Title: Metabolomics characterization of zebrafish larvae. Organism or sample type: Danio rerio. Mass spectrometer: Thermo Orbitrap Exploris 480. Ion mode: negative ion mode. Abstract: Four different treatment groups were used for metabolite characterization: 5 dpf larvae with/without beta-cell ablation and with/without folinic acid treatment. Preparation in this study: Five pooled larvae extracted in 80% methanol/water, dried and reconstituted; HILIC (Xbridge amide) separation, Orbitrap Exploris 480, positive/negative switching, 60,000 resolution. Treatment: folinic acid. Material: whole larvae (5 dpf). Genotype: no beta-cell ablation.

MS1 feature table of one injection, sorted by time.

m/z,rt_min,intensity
103.015,9.66,1.6e5
89.024,9.67,1.2e5
120.032,9.68,2.2e5
88.004,9.77,1.1e5
94.981,9.77,8.3e4
194.947,9.78,6.1e4
119.035,9.79,2.6e5
97.041,9.79,5.4e4
93.009,9.85,1.6e5
83.025,9.86,2.6e5
98.025,9.86,1.2e5
120.032,9.87,1.7e5
116.929,9.87,1.3e5
98.025,9.91,1.4e5
643.089,9.91,6.3e4
102.020,9.92,8.7e4
112.986,9.93,2.4e5
116.929,9.93,1.6e5
88.004,9.93,1.2e5
85.004,9.95,4.7e5
85.004,9.97,4.7e5
103.015,9.97,1.6e5
83.025,10.00,2.4e5
119.035,10.02,3.6e5
112.986,10.02,2.7e5
116.929,10.02,2.2e5
120.032,10.02,2.1e5
94.981,10.02,1.4e5
85.004,10.03,5.5e5
121.030,10.03,2.1e5
98.025,10.07,9.8e4
120.032,10.10,1.9e5
75.009,10.11,1.3e5
98.025,10.12,1.1e5
116.929,10.19,2.0e5
96.970,10.20,5.1e5
124.002,10.20,2.6e5
112.986,10.20,1.9e5
88.004,10.23,9.3e4
83.025,10.24,2.5e5
96.970,10.26,5.7e5
124.002,10.30,2.1e5
98.025,10.30,1.1e5
119.035,10.35,3.1e5
102.020,10.35,8.9e4
103.015,10.40,1.7e5
88.004,10.40,1.1e5
112.986,10.42,1.8e5
116.929,10.43,2.6e5
93.009,10.43,2.0e5
116.929,10.47,2.3e5
120.032,10.47,1.7e5
83.025,10.49,2.2e5
106.041,10.49,9.2e4
93.009,10.55,1.1e5
75.009,10.57,1.9e5
127.001,10.58,4.7e5
94.981,10.58,2.7e5
314.930,10.58,9.2e4
124.002,10.59,3.5e5
174.947,10.59,1.6e5
139.976,10.59,5.8e4
119.017,10.60,1.1e5
252.988,10.60,7.9e4
213.086,10.60,5.5e4
115.040,10.61,1.1e5
85.030,10.61,6.6e4
152.109,10.63,2.0e5
134.047,10.63,1.1e5
96.976,10.63,6.0e4
112.052,10.64,1.3e5
156.001,10.64,1.1e5
119.035,10.65,6.1e5
235.116,10.65,1.1e5
202.066,10.65,5.6e4
271.999,10.65,5.6e4
174.954,10.66,1.0e5
121.030,10.67,3.6e5
227.101,10.67,1.0e5
133.014,10.69,4.8e5
265.075,10.69,2.2e5
270.003,10.69,1.4e5
243.062,10.69,1.1e5
505.988,10.69,9.3e4
179.056,10.69,9.1e4
78.959,10.69,8.4e4
158.989,10.69,7.9e4
140.986,10.70,2.4e5
156.005,10.70,5.6e4
345.009,10.70,5.6e4
137.028,10.72,1.6e5
151.040,10.72,7.5e4
165.040,10.72,6.5e4
196.994,10.73,3.7e5
323.146,10.73,5.8e4
85.004,10.74,5.3e5
256.961,10.74,5.5e4
124.002,10.76,3.0e5
101.024,10.76,1.8e5
187.120,10.76,1.4e5
227.005,10.76,1.2e5
221.031,10.76,6.7e4
127.001,10.77,5.4e5
191.020,10.77,3.6e5
179.038,10.77,3.3e5
183.113,10.77,2.6e5
166.984,10.77,2.1e5
112.052,10.77,1.4e5
131.083,10.77,1.3e5
218.964,10.77,8.0e4
74.025,10.77,8.0e4
112.986,10.78,4.0e5
120.032,10.78,1.9e5
255.108,10.81,8.1e4
182.032,10.81,7.2e4
196.054,10.81,7.2e4
89.024,10.84,1.6e5
121.029,10.85,3.7e5
250.982,10.86,7.1e4
173.958,10.87,1.4e5
202.066,10.87,5.5e4
85.004,10.90,5.6e5
112.986,10.91,3.5e5
94.981,10.91,2.4e5
80.002,10.92,8.9e4
185.028,10.93,4.1e5
154.947,10.93,1.5e5
147.030,10.93,9.0e4
202.091,10.93,5.3e4
194.989,10.93,5.3e4
232.979,10.94,2.6e5
101.024,10.96,1.8e5
129.019,10.97,5.3e4
156.997,10.99,1.2e5
71.014,10.99,5.5e4
112.986,11.00,3.0e5
226.996,11.00,6.8e4
124.002,11.02,2.9e5
75.009,11.04,1.1e5
87.009,11.04,9.9e4
232.925,11.05,1.9e5
105.019,11.08,1.2e5
121.029,11.09,3.7e5
210.932,11.09,9.6e4
102.020,11.10,1.2e5
103.015,11.11,1.2e5
208.935,11.12,2.3e5
286.912,11.12,5.3e4
112.986,11.15,3.6e5
117.046,11.15,1.3e5
85.004,11.18,4.7e5
146.025,11.22,5.3e4
112.986,11.26,3.6e5
120.032,11.26,2.1e5
202.066,11.26,5.4e4
272.883,11.27,4.0e5
94.981,11.27,2.3e5
273.883,11.27,9.4e4
116.929,11.30,5.4e5
85.004,11.32,5.4e5
78.959,11.32,6.0e4
121.029,11.35,4.2e5
120.032,11.35,2.1e5
112.999,11.35,5.9e4
97.041,11.39,8.7e4
85.004,11.40,5.1e5
99.006,11.44,1.1e5
112.986,11.45,3.4e5
116.929,11.46,4.6e5
112.986,11.51,3.6e5
95.025,11.51,1.0e5
162.982,11.51,7.5e4
237.952,11.51,6.9e4
202.066,11.52,6.3e4
85.004,11.59,5.5e5
244.985,11.59,5.4e4
117.046,11.62,1.2e5
126.965,11.63,3.1e5
120.032,11.63,2.5e5
112.999,11.63,6.2e4
202.091,11.63,5.4e4
112.986,11.70,3.7e5
94.981,11.71,1.9e5
116.929,11.75,5.2e5
85.004,11.78,6.0e5
195.906,11.79,2.9e5
182.989,11.81,1.4e5
120.032,11.82,2.4e5
227.202,11.84,6.2e4
117.929,11.86,9.2e4
112.986,11.87,3.3e5
121.029,11.88,3.8e5
85.004,11.89,4.4e5
171.139,11.89,5.4e4
123.902,11.93,5.4e4
120.032,11.97,2.1e5
96.009,11.97,5.8e4
202.066,11.98,5.6e4
236.953,11.99,4.1e5
192.911,11.99,1.1e5
